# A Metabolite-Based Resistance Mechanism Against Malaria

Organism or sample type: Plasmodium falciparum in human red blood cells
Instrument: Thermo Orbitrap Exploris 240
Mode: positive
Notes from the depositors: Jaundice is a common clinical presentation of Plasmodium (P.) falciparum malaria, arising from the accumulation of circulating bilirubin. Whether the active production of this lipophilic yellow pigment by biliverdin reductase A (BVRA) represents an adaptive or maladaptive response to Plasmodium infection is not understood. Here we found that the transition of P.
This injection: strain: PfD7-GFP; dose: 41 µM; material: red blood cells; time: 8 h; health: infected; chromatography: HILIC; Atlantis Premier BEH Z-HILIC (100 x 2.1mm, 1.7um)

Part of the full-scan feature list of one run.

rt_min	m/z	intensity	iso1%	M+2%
16.05	837.441	2.2e5	-	-
16.05	892.351	2.0e5	-	-
16.07	794.893	3.9e5	64	-
16.07	800.365	3.4e5	-	-
16.07	756.550	3.2e5	-	-
16.07	850.613	3.0e5	-	-
16.07	760.248	2.7e5	-	-
16.07	760.450	1.8e5	-	-
16.08	840.666	5.3e5	-	-
16.08	892.938	4.5e5	-	-
16.08	838.442	2.8e5	-	-
16.08	805.793	2.6e5	-	-
16.08	889.057	2.4e5	-	-
16.08	760.348	2.3e5	-	-
16.08	305.303	1.1e5	-	-
16.10	796.315	5.7e5	-	-
16.10	799.997	5.5e5	-	-
16.10	844.273	4.3e5	-	-
16.10	841.889	4.2e5	-	-
16.10	797.736	4.1e5	-	-
16.10	841.998	3.6e5	-	-
16.10	893.877	3.3e5	-	-
16.10	805.687	3.1e5	-	-
16.10	795.683	1.8e5	-	-
16.11	799.051	4.9e5	-	-
16.11	756.499	4.8e5	106	-
16.11	723.240	4.5e5	-	-
16.11	759.601	4.2e5	58	-
16.11	802.102	2.8e5	-	-
16.11	765.504	2.5e5	-	-
16.11	800.577	2.4e5	-	-
16.11	795.366	2.3e5	-	-
16.11	847.107	1.9e5	-	-
16.11	759.998	1.8e5	-	-
16.13	797.947	4.3e5	-	-
16.13	890.057	4.0e5	-	-
16.13	891.586	3.3e5	-	-
16.13	839.388	3.2e5	79	-
16.13	858.114	3.1e5	-	-
16.13	813.426	2.7e5	-	-
16.13	793.263	2.5e5	-	-
16.13	892.645	2.4e5	-	-
16.13	887.879	2.3e5	-	-
16.13	88.574	2.2e5	-	-
16.13	885.464	2.2e5	-	-
16.13	889.292	1.8e5	-	-
16.13	885.687	1.7e5	-	-
16.13	887.820	1.5e5	-	-
16.14	721.430	4.0e5	-	-
16.14	813.162	3.2e5	-	-
16.14	755.050	2.3e5	-	-
16.14	378.057	1.6e5	-	-
16.16	846.773	4.1e5	-	-
16.16	798.578	3.9e5	-	-
16.16	886.582	2.4e5	-	-
16.16	837.108	2.4e5	-	-
16.16	765.403	2.2e5	-	-
16.16	796.631	2.0e5	-	-
16.16	723.144	1.9e5	-	-
16.18	794.683	4.7e5	-	-
16.18	723.383	3.9e5	-	-
16.18	844.055	3.4e5	129	-
16.18	756.450	3.4e5	-	-
16.18	838.496	2.7e5	-	-
16.18	885.632	2.2e5	-	-
16.18	88.556	2.2e5	-	-
16.18	688.593	2.1e5	-	-
16.18	847.159	2.0e5	-	-
16.18	792.314	1.8e5	-	-
16.18	794.420	1.6e5	-	-
16.18	758.602	1.4e5	-	-
16.18	115.123	1.1e5	-	-
16.19	844.328	5.9e5	-	-
16.19	759.200	5.4e5	-	-
16.19	798.998	3.7e5	-	-
16.19	896.702	3.4e5	-	-
16.19	893.585	2.6e5	-	-
16.19	846.551	2.5e5	-	-
16.19	858.059	2.4e5	-	-
16.19	842.944	2.1e5	-	-
16.19	795.314	2.0e5	-	-
16.19	758.350	1.8e5	-	-
16.21	759.501	6.0e5	-	-
16.21	888.997	3.6e5	-	-
16.21	779.700	3.3e5	-	-
16.21	779.517	3.3e5	-	-
16.21	839.943	2.5e5	-	-
16.21	760.147	2.2e5	-	-
16.21	756.248	2.0e5	-	-
16.21	759.798	1.6e5	-	-
16.21	93.507	1.2e5	-	-
16.22	850.392	5.0e5	-	-
16.22	800.154	4.9e5	-	-
16.22	892.820	2.9e5	-	-
16.22	799.786	2.8e5	-	-
16.22	896.819	2.7e5	-	-
16.22	688.547	2.6e5	-	-
16.22	840.110	2.6e5	-	-
16.22	887.526	2.4e5	-	-
16.22	802.261	2.0e5	-	-
16.22	794.314	1.9e5	-	-
16.22	836.330	1.4e5	-	-
16.22	98.961	1.1e5	-	-
16.24	800.207	4.2e5	-	-
16.24	813.109	3.0e5	-	-
16.24	802.524	3.0e5	-	-
16.24	845.774	2.9e5	-	-
16.24	756.600	2.7e5	-	-
16.24	88.568	2.6e5	-	-
16.24	886.291	2.4e5	-	-
16.24	793.209	2.1e5	-	-
16.24	754.999	2.0e5	-	-
16.24	802.575	1.9e5	-	-
16.24	88.550	1.7e5	-	-
16.24	759.846	1.4e5	-	-
16.25	800.102	4.8e5	-	-
16.25	794.630	4.3e5	53	-
16.25	799.943	3.5e5	-	-
16.25	793.944	3.3e5	-	-
16.25	837.387	2.9e5	-	-
16.25	836.218	2.9e5	-	-
16.25	845.941	2.6e5	63	-
16.25	888.878	2.4e5	-	-
16.25	796.684	2.3e5	-	-
16.25	755.249	1.9e5	-	-
16.25	858.392	1.9e5	-	-
16.25	793.842	1.9e5	-	-
16.25	845.217	1.4e5	-	-
16.25	894.642	1.3e5	-	-
16.27	842.221	6.1e5	-	-
16.27	805.635	4.8e5	-	-
16.27	757.651	4.7e5	-	-
16.27	893.057	3.9e5	-	-
16.27	838.164	3.7e5	-	-
16.27	796.526	3.4e5	-	-
16.27	688.638	3.0e5	-	-
16.27	857.167	2.9e5	-	-
16.27	837.939	2.8e5	-	-
16.27	813.214	2.5e5	-	-
16.27	896.406	2.4e5	-	-
16.27	840.054	2.2e5	-	-
16.27	892.703	1.7e5	-	-
16.27	779.881	1.6e5	-	-
16.28	797.527	6.3e5	-	-
16.28	799.579	5.0e5	-	-
16.28	891.646	3.9e5	-	-
16.28	843.330	3.8e5	229	-
16.28	721.526	3.7e5	-	-
16.28	838.386	3.7e5	149	-
16.28	840.777	3.3e5	-	-
16.28	755.149	2.7e5	-	-
16.28	839.224	2.4e5	160	-
16.28	688.501	2.4e5	-	-
16.28	758.000	2.3e5	-	-
16.28	757.752	2.3e5	-	-
16.28	795.947	2.2e5	-	-
16.28	889.175	1.4e5	-	-
16.30	838.997	4.5e5	-	-
16.30	805.528	4.4e5	-	-
16.30	844.606	4.3e5	-	-
16.30	813.268	2.8e5	-	-
16.30	888.409	2.5e5	-	-
16.30	723.144	2.4e5	-	-
16.30	888.820	2.0e5	-	-
16.30	723.478	1.5e5	-	-
16.31	841.943	3.4e5	-	-
16.31	797.684	3.1e5	-	-
16.31	757.701	3.0e5	-	-
16.31	892.352	2.8e5	-	-
16.31	896.289	2.8e5	-	-
16.31	836.440	2.5e5	-	-
16.31	793.103	2.3e5	-	-
16.31	759.099	2.1e5	-	-
16.31	886.525	1.8e5	-	-
16.31	894.524	1.7e5	-	-
16.31	795.578	1.7e5	-	-
16.33	858.281	4.2e5	-	-
16.33	794.946	4.0e5	-	-
16.33	858.448	3.2e5	-	-
16.33	837.331	2.5e5	81	-
16.33	857.669	2.3e5	142	-
16.33	837.273	2.2e5	-	-
16.33	892.586	2.2e5	-	-
16.33	843.165	2.2e5	-	-
16.33	849.274	1.3e5	-	-
16.34	721.334	6.3e5	-	-
16.34	796.104	5.6e5	-	-
16.34	721.573	3.3e5	-	-
16.34	893.818	3.0e5	-	-
16.34	758.100	2.6e5	-	-
16.34	802.259	2.5e5	-	-
16.34	760.349	2.5e5	-	-
16.34	723.192	2.2e5	-	-
16.34	757.899	2.1e5	-	-
16.34	801.628	2.1e5	-	-
16.34	895.643	2.0e5	-	-
16.34	802.155	1.6e5	-	-
16.34	72.081	1.5e5	-	-
16.36	840.610	6.1e5	-	-
16.36	797.789	3.6e5	-	-
16.36	836.888	1.9e5	174	-
16.36	801.365	1.7e5	-	-
16.38	796.473	5.4e5	-	-
16.38	888.056	4.6e5	-	-
16.38	794.577	3.9e5	-	-
16.38	758.450	3.7e5	-	-
16.38	779.426	3.1e5	-	-
16.38	802.471	2.9e5	-	-
16.38	799.943	2.9e5	-	-
16.38	894.467	2.0e5	-	-
16.39	891.526	4.2e5	-	-
16.39	805.740	3.6e5	-	-
16.39	838.609	3.0e5	-	-
16.39	843.220	3.0e5	-	-
16.39	887.114	3.0e5	-	-
16.39	839.276	2.5e5	119	-
16.39	760.047	2.2e5	-	-
16.39	848.050	2.0e5	-	-
16.39	850.054	2.0e5	-	-
16.41	889.645	5.0e5	-	-
16.41	842.055	4.5e5	50	-
16.41	797.842	4.1e5	-	-
16.41	888.115	3.6e5	88	-
16.41	840.833	3.4e5	-	-
16.41	890.233	2.9e5	-	-
16.41	756.550	1.9e5	-	-
16.42	721.144	6.2e5	-	-
16.42	796.368	5.5e5	-	-
16.42	894.111	5.4e5	-	-
16.42	793.891	5.3e5	-	-
16.42	796.737	5.0e5	46	-
16.42	887.408	3.4e5	-	-
16.42	756.399	3.4e5	-	-
16.42	846.996	3.3e5	-	-
16.42	758.550	3.2e5	-	-
16.42	723.335	3.2e5	-	-
16.42	838.331	3.1e5	-	-
16.42	795.946	3.0e5	-	-
16.42	723.383	2.5e5	-	-
16.42	892.819	2.4e5	-	-
16.42	888.880	2.3e5	-	-
16.42	723.430	2.0e5	-	-
16.42	98.974	1.6e5	-	-
16.44	794.841	4.9e5	48	-
16.44	797.580	4.7e5	-	-
16.44	838.720	4.6e5	-	-
16.44	794.155	3.4e5	-	-
16.44	858.337	3.4e5	-	-
16.44	755.099	3.2e5	-	-
16.44	800.261	2.9e5	-	-
16.44	894.289	2.9e5	-	-
16.44	886.292	2.8e5	-	-
16.44	894.348	2.6e5	-	-
16.44	88.562	2.4e5	-	-
16.44	858.504	2.3e5	-	-
16.44	887.879	2.2e5	-	-
16.44	844.885	2.2e5	-	-
16.44	798.789	2.1e5	-	-
16.44	846.607	2.0e5	177	-
16.44	896.876	2.0e5	-	-
16.45	887.938	3.8e5	-	-
16.45	793.999	3.2e5	-	-
16.45	799.735	3.1e5	-	-
16.45	893.760	2.9e5	-	-
16.45	887.467	2.5e5	-	-
16.45	837.443	2.3e5	-	-
16.45	888.703	2.2e5	-	-
16.45	813.372	1.9e5	-	-
16.45	887.761	1.6e5	-	-
16.45	793.786	1.5e5	-	-
16.45	849.384	1.2e5	-	-
16.47	758.299	5.5e5	-	-
16.47	890.292	3.1e5	-	-
16.47	805.793	2.2e5	-	-
16.47	803.469	2.1e5	-	-
16.47	893.644	2.0e5	-	-
16.47	760.248	1.7e5	-	-
16.48	893.994	4.8e5	-	-
16.48	799.786	4.1e5	-	-
16.48	794.998	3.7e5	-	-
16.48	839.499	2.8e5	68	-
16.48	758.150	2.8e5	-	-
16.48	846.160	2.5e5	-	-
16.48	891.585	2.5e5	-	-
16.48	793.840	2.2e5	-	-
16.48	802.207	2.1e5	-	-
16.48	889.055	1.7e5	-	-
16.48	760.298	1.5e5	-	-
16.48	813.057	1.4e5	-	-
16.50	889.527	3.3e5	-	-
16.50	796.684	3.2e5	-	-
16.50	840.778	2.9e5	-	-
16.50	848.161	2.9e5	-	-
16.50	843.167	2.5e5	-	-
16.50	805.368	2.3e5	-	-
16.50	857.768	2.2e5	-	-
16.50	848.440	2.1e5	-	-
16.50	839.833	1.9e5	-	-
16.50	801.471	1.7e5	-	-
16.50	838.554	1.6e5	-	-
16.50	849.714	1.6e5	-	-
16.50	801.101	1.5e5	-	-
16.51	798.684	3.1e5	-	-
16.51	857.568	2.8e5	-	-
16.51	802.524	2.5e5	-	-
16.51	795.314	2.0e5	-	-
16.51	848.216	1.9e5	-	-
16.53	845.495	4.2e5	-	-
16.53	838.275	3.6e5	-	-
16.53	723.287	2.8e5	-	-
16.53	723.192	2.4e5	-	-
16.53	846.549	2.0e5	-	-
16.53	779.335	1.9e5	-	-
16.54	890.351	5.1e5	67	-
16.54	796.421	5.0e5	-	-
16.54	721.048	4.3e5	-	-
16.54	799.891	3.2e5	-	-
16.54	758.050	3.0e5	-	-
16.54	840.051	3.0e5	-	-
16.54	858.392	2.4e5	-	-
16.54	798.945	2.3e5	-	-
16.54	794.419	2.2e5	-	-
16.54	890.175	2.0e5	-	-
16.56	888.292	3.5e5	-	-
16.56	850.614	1.9e5	-	-
16.56	885.632	1.7e5	-	-
16.57	797.684	2.5e5	-	-
16.57	887.174	2.4e5	-	-
16.57	802.101	2.0e5	-	-
16.57	836.275	1.9e5	-	-
16.57	844.942	1.8e5	-	-
16.57	893.583	1.3e5	-	-
16.59	797.895	4.9e5	-	-
16.59	844.663	4.7e5	-	-
16.59	885.577	3.0e5	-	-
16.59	844.829	2.4e5	85	-
16.59	688.592	2.3e5	-	-
16.60	759.551	5.1e5	-	-
16.60	837.885	3.9e5	-	-
16.60	795.998	3.5e5	-	-
16.60	800.578	3.5e5	-	-
16.60	795.578	3.4e5	-	-
16.60	888.584	3.1e5	-	-
16.60	846.050	2.7e5	-	-
16.60	721.573	2.6e5	-	-
16.60	847.995	2.3e5	-	-
16.60	847.886	2.0e5	-	-
16.60	760.148	2.0e5	-	-
16.60	891.468	1.9e5	-	-
16.62	796.050	5.3e5	-	-
16.62	794.051	3.3e5	-	-
16.62	723.144	3.1e5	-	-
16.62	800.049	2.9e5	-	-
16.62	802.364	2.6e5	-	-
16.62	843.219	2.6e5	-	-
16.62	890.293	2.5e5	-	-
16.62	837.219	2.3e5	-	-
16.62	859.448	2.1e5	-	-
16.62	837.107	1.7e5	-	-
16.62	885.522	1.4e5	-	-
16.64	892.469	3.1e5	-	-
16.64	839.387	2.9e5	-	-
16.64	839.220	2.5e5	-	-
16.64	836.997	2.4e5	-	-
16.64	798.842	1.7e5	-	-
16.64	801.311	1.5e5	-	-
16.64	838.386	1.3e5	-	-
16.65	896.760	3.0e5	-	-
16.65	891.527	2.7e5	-	-
16.65	888.820	2.6e5	-	-
16.65	848.048	2.3e5	-	-
16.65	722.286	1.7e5	-	-
16.67	758.450	5.3e5	-	-
16.67	840.666	4.8e5	-	-
16.67	846.442	4.4e5	-	-
16.67	845.107	4.1e5	-	-
16.67	760.599	3.6e5	-	-
16.67	760.648	3.5e5	-	-
16.67	759.749	3.1e5	-	-
16.67	892.701	2.8e5	-	-
16.67	893.819	2.5e5	-	-
16.67	890.116	2.5e5	-	-
16.67	846.662	2.3e5	-	-
16.67	765.351	2.3e5	-	-
16.67	858.448	2.3e5	-	-
16.67	889.408	2.0e5	-	-
16.67	897.700	1.7e5	-	-
16.68	846.329	5.9e5	-	-
16.68	800.471	4.3e5	-	-
16.68	843.054	4.1e5	-	-
16.68	758.650	3.0e5	-	-
16.68	759.700	2.8e5	-	-
16.68	779.700	2.3e5	-	-
16.68	851.833	2.3e5	-	-
16.68	760.348	2.1e5	-	-
16.68	765.399	1.3e5	-	-
16.70	843.998	5.7e5	-	-
16.70	893.526	5.4e5	66	-
16.70	893.584	5.3e5	-	-
16.70	841.943	4.6e5	-	-
